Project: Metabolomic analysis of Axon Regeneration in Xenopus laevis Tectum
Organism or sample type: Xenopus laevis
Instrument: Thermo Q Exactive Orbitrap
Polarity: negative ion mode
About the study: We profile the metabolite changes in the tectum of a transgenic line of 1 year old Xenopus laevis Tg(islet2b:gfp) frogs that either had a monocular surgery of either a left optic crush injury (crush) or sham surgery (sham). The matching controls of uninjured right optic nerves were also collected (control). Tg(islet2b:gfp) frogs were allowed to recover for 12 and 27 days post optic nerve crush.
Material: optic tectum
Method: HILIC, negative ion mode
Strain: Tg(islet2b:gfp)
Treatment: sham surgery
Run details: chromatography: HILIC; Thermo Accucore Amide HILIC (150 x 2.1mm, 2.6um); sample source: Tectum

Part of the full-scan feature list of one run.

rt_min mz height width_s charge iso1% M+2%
3.48 750.530 5.5e4 23 1 59 -
3.50 91.000 9.3e4 9 - - -
3.50 90.991 7.7e4 21 - - -
3.50 91.014 7.0e4 16 - - -
3.50 767.521 5.9e4 29 1 31 -
3.50 91.011 5.6e4 16 - - -
3.52 136.891 7.3e5 10 - - -
3.52 132.922 3.7e5 3 - - -
3.52 172.091 3.6e5 9 - - -
3.52 167.836 3.4e5 17 - - -
3.52 196.811 1.8e5 16 - - -
3.52 156.056 1.6e5 8 - - -
3.52 172.110 6.7e4 22 - - -
3.52 172.063 5.9e4 17 - - -
3.52 172.118 4.8e4 12 - - -
3.53 125.023 5.1e4 6 - - -
3.53 172.065 5.0e4 7 - - -
3.55 94.980 3.1e5 6 - - -
3.55 82.971 2.0e5 4 - - -
3.55 135.075 1.5e5 5 - - -
3.55 131.034 1.0e5 34 - - -
3.55 102.956 6.7e4 15 - - -
3.57 136.891 2.8e5 3 - - -
3.57 111.019 2.2e5 40 - - -
3.57 101.023 8.1e4 36 - - -
3.57 192.051 8.0e4 76 - - -
3.57 146.045 7.0e4 65 - - -
3.57 90.990 5.3e4 9 - - -
3.57 778.551 4.3e4 13 - - -
3.59 162.838 1.7e5 10 - - -
3.59 250.093 3.4e4 52 - - -
3.60 134.046 5.0e5 6 - - -
3.60 118.926 5.3e4 13 - - -
3.60 303.233 4.6e4 7 - - -
3.62 135.075 1.0e5 6 - - -
3.64 94.980 4.2e5 14 - - -
3.64 84.950 3.6e5 9 - - -
3.64 132.867 2.1e5 8 - - -
3.64 128.959 2.0e5 27 - - -
3.64 178.977 1.5e5 5 - - -
3.64 90.994 8.0e4 10 - - -
3.64 91.011 6.9e4 13 - - -
3.64 247.014 5.7e4 16 - - -
3.64 132.953 5.7e4 21 - - -
3.66 197.803 6.4e4 18 - - -
3.66 462.300 5.2e4 14 1 31 -
3.66 109.040 4.4e4 19 - - -
3.67 136.891 5.8e5 6 - - -
3.67 135.894 2.2e5 5 - - -
3.67 83.024 8.7e4 9 - - -
3.67 173.926 5.2e4 59 - - -
3.67 195.806 4.8e4 24 - - -
3.67 164.004 4.2e4 12 - - -
3.67 141.985 4.0e4 47 - - -
3.69 88.003 4.8e4 93 - - -
3.71 80.974 5.1e5 36 - - -
3.71 500.279 3.4e5 23 1 27 -
3.71 162.982 2.1e5 9 - - -
3.71 165.022 6.5e4 49 - - -
3.71 374.328 4.7e4 31 - - -
3.73 140.985 7.0e5 25 - - -
3.73 498.263 1.6e5 22 - - -
3.73 478.294 8.6e4 21 - - -
3.74 136.891 3.6e5 5 - - -
3.76 178.977 3.0e5 4 - - -
3.76 128.959 2.5e5 13 - - -
3.76 190.928 1.8e5 12 - - -
3.76 878.499 1.6e5 19 1 50 29
3.76 164.835 1.4e5 16 - - -
3.76 352.073 1.3e5 5 - - -
3.76 118.991 1.1e5 6 - - -
3.76 102.956 1.0e5 14 - - -
3.76 68.994 1.0e5 7 - - -
3.76 84.989 9.6e4 6 - - -
3.76 146.938 8.4e4 15 - - -
3.76 91.012 7.4e4 6 - - -
3.76 204.944 6.3e4 13 - - -
3.76 127.000 6.3e4 43 - - -
3.76 244.985 5.8e4 8 - - -
3.76 180.899 5.6e4 10 - - -
3.76 336.078 4.7e4 12 - - -
3.76 883.535 3.6e4 21 - - -
3.76 344.979 3.3e4 25 - - -
3.78 135.075 1.5e5 7 - - -
3.78 90.994 7.1e4 5 - - -
3.78 197.802 6.4e4 9 - - -
3.78 90.979 5.1e4 5 - - -
3.78 499.267 5.0e4 17 - - -
3.78 127.039 4.4e4 117 - - -
3.78 143.070 3.3e4 72 - - -
3.80 140.985 5.9e5 4 - - -
3.80 134.046 3.4e5 30 - - -
3.80 135.894 2.6e5 7 - - -
3.80 142.928 2.1e5 8 - - -
3.80 156.056 1.9e5 15 - - -
3.80 118.925 4.0e4 10 - - -
3.80 161.913 3.9e4 38 - - -
3.81 118.930 4.3e4 30 - - -
3.83 135.075 1.6e5 12 - - -
3.83 480.310 8.0e4 23 - - -
